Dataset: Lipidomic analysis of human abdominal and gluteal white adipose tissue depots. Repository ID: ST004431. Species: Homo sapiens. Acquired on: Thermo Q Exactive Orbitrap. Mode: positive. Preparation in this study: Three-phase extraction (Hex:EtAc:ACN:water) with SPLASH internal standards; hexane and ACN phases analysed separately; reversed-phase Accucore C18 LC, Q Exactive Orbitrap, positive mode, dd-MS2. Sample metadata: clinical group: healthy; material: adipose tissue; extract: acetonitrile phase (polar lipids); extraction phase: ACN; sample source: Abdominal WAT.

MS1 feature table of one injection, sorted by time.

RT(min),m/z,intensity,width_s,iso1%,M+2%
12.35,657.488,2.2e5,11,-,-
12.35,464.375,1.1e5,276,-,-
12.35,700.575,1.0e5,40,-,-
12.39,358.202,2.5e5,434,-,-
12.39,876.803,8.5e4,32,-,-
12.44,732.591,2.8e5,27,45,-
12.48,796.586,5.6e5,11,-,-
12.48,626.537,3.6e5,19,40,-
12.48,437.347,3.4e5,287,-,-
12.48,631.471,2.9e5,11,-,-
12.48,631.493,2.7e5,19,-,-
12.48,638.570,1.6e5,16,-,-
12.48,574.542,1.3e5,11,-,-
12.48,400.182,8.3e4,149,-,-
12.48,314.277,7.2e4,27,-,-
12.48,289.274,6.6e4,24,-,-
12.52,605.477,5.2e5,24,39,-
12.52,600.521,5.2e5,35,43,-
12.52,840.511,3.4e5,14,49,-
12.52,908.499,1.8e5,11,-,-
12.52,621.451,1.6e5,19,-,-
12.52,808.641,1.3e5,11,-,-
12.52,359.205,6.6e4,62,-,-
12.57,716.560,5.9e5,19,-,-
12.57,939.764,5.3e5,11,61,-
12.57,934.809,2.2e5,11,-,-
12.62,901.638,1.4e5,22,-,-
12.62,738.543,9.7e4,11,-,-
12.62,389.255,7.3e4,22,-,-
12.66,968.711,4.9e5,16,70,-
12.66,913.747,2.5e5,11,-,-
12.66,277.217,7.9e4,24,-,-
12.66,848.771,7.5e4,32,-,-
12.66,274.274,7.4e4,75,-,-
12.70,772.587,2.1e5,16,55,-
12.70,826.574,2.0e5,19,-,-
12.70,946.575,2.0e5,16,-,-
12.70,895.577,1.8e5,16,-,-
12.70,551.552,1.6e5,11,-,-
12.70,868.557,1.5e5,13,-,-
12.70,376.307,1.1e5,423,-,-
12.70,840.644,9.5e4,13,-,-
12.70,521.993,7.5e4,22,-,-
12.70,770.854,6.8e4,22,-,-
12.70,315.253,6.7e4,40,-,-
12.70,257.137,6.4e4,21,-,-
12.70,391.108,6.1e4,32,-,-
12.70,757.592,6.1e4,19,-,-
12.75,778.576,4.1e5,13,-,-
12.75,982.258,3.0e5,16,80,73
12.75,684.579,1.0e5,51,-,-
12.75,270.215,7.2e4,51,-,-
12.75,637.970,7.1e4,16,-,-
12.80,689.534,1.5e5,65,-,-
12.80,714.471,7.1e4,65,-,-
12.84,776.558,3.7e5,13,51,-
12.84,798.540,2.0e5,11,-,-
12.84,799.640,9.3e4,13,-,-
12.88,807.566,1.7e5,11,-,-
12.88,269.248,8.4e4,130,-,-
12.88,265.217,6.4e4,22,-,-
12.88,647.384,6.0e4,11,-,-
12.93,849.608,1.5e5,19,-,-
12.93,324.217,1.3e5,586,-,-
12.93,603.498,1.2e5,11,-,-
12.93,837.621,7.8e4,19,-,-
12.93,738.624,6.6e4,11,-,-
12.93,252.998,6.5e4,19,-,-
12.97,716.561,5.6e5,16,70,-
12.97,875.624,2.6e5,19,51,-
12.97,858.523,2.6e5,11,53,-
12.97,926.510,1.4e5,11,-,-
12.97,943.610,1.1e5,14,-,-
12.97,945.710,1.0e5,22,-,-
12.97,360.151,6.2e4,24,-,-
13.02,918.696,4.9e5,11,55,-
13.02,712.610,9.3e4,98,-,-
13.02,389.255,7.2e4,35,-,-
13.06,619.492,1.7e5,19,-,-
13.06,720.555,1.2e5,11,-,-
13.11,714.589,1.9e5,14,-,-
13.11,614.537,1.2e5,40,-,-
13.11,408.231,1.2e5,349,-,-
13.11,505.391,9.0e4,75,-,-
13.11,527.404,7.9e4,35,-,-
13.11,376.270,7.6e4,35,-,-
13.11,865.770,6.8e4,32,-,-
13.11,300.218,6.1e4,87,-,-
13.16,759.167,4.8e5,11,-,-
13.16,475.416,4.2e5,13,-,-
13.16,299.062,3.4e5,13,-,-
13.16,776.617,3.0e5,19,48,-
13.16,802.572,2.2e5,11,-,-
13.16,419.352,1.6e5,11,-,-
13.16,355.070,1.5e5,22,-,-
13.16,372.137,1.1e5,410,-,-
13.16,317.886,8.6e4,49,-,-
13.16,432.333,8.4e4,52,-,-
13.16,270.280,7.8e4,62,-,-
13.16,257.190,7.1e4,54,-,-
13.20,831.696,2.7e5,16,61,-
13.20,368.883,2.0e5,426,-,-
13.20,744.202,1.4e5,11,-,-
13.20,358.855,1.0e5,312,-,-
13.20,429.261,8.3e4,65,-,-
13.20,298.246,7.6e4,59,-,-
13.20,773.550,7.3e4,60,-,-
13.20,459.303,7.3e4,40,-,-
13.24,825.689,1.6e5,22,50,-
13.24,703.511,6.4e4,19,-,-
13.29,436.872,1.7e5,312,-,-
13.33,896.714,2.5e5,11,-,-
13.33,850.671,1.2e5,19,-,-
13.33,504.861,1.0e5,299,-,-
13.33,356.910,7.7e4,122,-,-
13.38,986.723,4.6e5,14,67,-
13.42,846.624,3.0e5,19,61,-
13.42,756.592,2.2e5,19,-,-
13.42,868.605,8.5e4,11,-,-
13.47,802.633,2.6e5,22,54,-
13.47,1059.277,1.0e5,24,-,-
13.52,603.523,3.9e5,14,46,-
13.52,818.190,2.1e5,22,79,70
13.52,596.611,1.7e5,14,-,-
13.52,756.637,1.7e5,22,-,-
13.52,772.545,1.6e5,331,-,-
13.52,521.658,8.3e4,70,-,-
13.52,838.840,6.3e4,11,-,-
13.56,698.594,1.6e5,43,43,-
13.56,461.329,1.2e5,162,-,-
13.61,1108.775,4.6e5,11,63,-
13.61,1176.213,3.1e5,16,115,-
13.61,662.573,2.1e5,11,-,-
13.61,1130.756,1.8e5,11,-,-
13.61,339.290,1.5e5,36,-,-
13.61,782.653,1.1e5,19,-,-
13.61,341.233,6.0e4,11,-,-
13.61,526.362,6.0e4,22,-,-
13.65,780.592,5.7e5,14,49,17
13.65,962.723,2.6e5,14,-,-
13.65,805.681,1.4e5,16,55,-
13.65,577.520,1.4e5,14,-,-
13.65,826.667,9.7e4,16,-,-
13.65,337.236,6.3e4,38,-,-
13.65,647.386,6.0e4,22,-,-
13.70,795.639,3.0e5,19,45,-
13.70,842.528,2.5e5,11,-,-
13.70,314.278,6.8e4,38,-,-
13.74,821.652,5.2e5,19,51,-
13.74,1056.279,2.0e5,35,93,98
13.74,299.062,1.2e5,11,-,-
13.74,824.655,1.0e5,49,-,-
13.74,291.195,6.5e4,38,-,-
13.74,404.302,6.5e4,57,-,-
13.79,591.497,3.6e5,13,43,-
13.79,1116.246,2.8e5,14,105,104
13.79,654.569,2.2e5,57,39,-
13.79,659.524,1.4e5,13,-,-
13.83,628.553,4.7e5,36,35,-
13.83,633.509,3.4e5,22,45,-
13.88,774.633,4.2e5,44,64,-
13.88,748.622,2.7e5,30,48,-
13.88,355.071,5.8e4,11,-,-
13.92,757.595,1.2e5,49,-,-
13.97,903.656,2.5e5,22,54,-
13.97,971.647,1.1e5,14,-,-
13.97,813.608,8.7e4,11,-,-
13.97,363.229,5.5e4,16,-,-
14.01,646.615,4.7e5,14,45,-
14.01,946.723,4.2e5,14,64,-
14.01,668.597,4.2e5,14,47,-
14.01,1176.214,2.9e5,14,108,-
14.06,553.461,6.6e4,14,-,-
14.06,494.831,6.6e4,57,-,-
14.11,920.713,2.1e5,11,-,-
14.11,726.625,9.4e4,55,-,-
14.15,792.674,1.0e5,16,-,-
14.15,317.886,6.3e4,30,-,-
14.15,315.254,6.3e4,22,-,-
14.15,371.328,5.9e4,19,-,-
14.20,816.649,3.6e5,33,50,-
14.24,766.656,1.6e5,22,-,-
14.24,816.571,1.0e5,391,-,-
14.24,359.206,7.2e4,30,-,-
14.29,827.702,6.0e5,19,54,16
14.29,355.070,4.8e5,14,-,-
14.29,365.106,3.3e5,838,-,-
14.29,883.250,2.1e5,11,84,-
14.29,299.062,1.8e5,11,-,-
14.29,846.257,1.6e5,11,-,-
14.29,385.211,1.6e5,433,-,-
14.29,454.294,1.1e5,1267,-,-
14.29,483.982,1.1e5,182,-,-
14.29,424.898,9.7e4,399,-,-
14.29,426.843,8.9e4,388,-,-
14.29,572.849,8.5e4,296,-,-
14.29,497.425,7.1e4,33,-,-
14.29,459.303,6.9e4,125,-,-
14.29,261.093,6.4e4,57,-,-
14.33,966.227,5.9e5,13,85,81
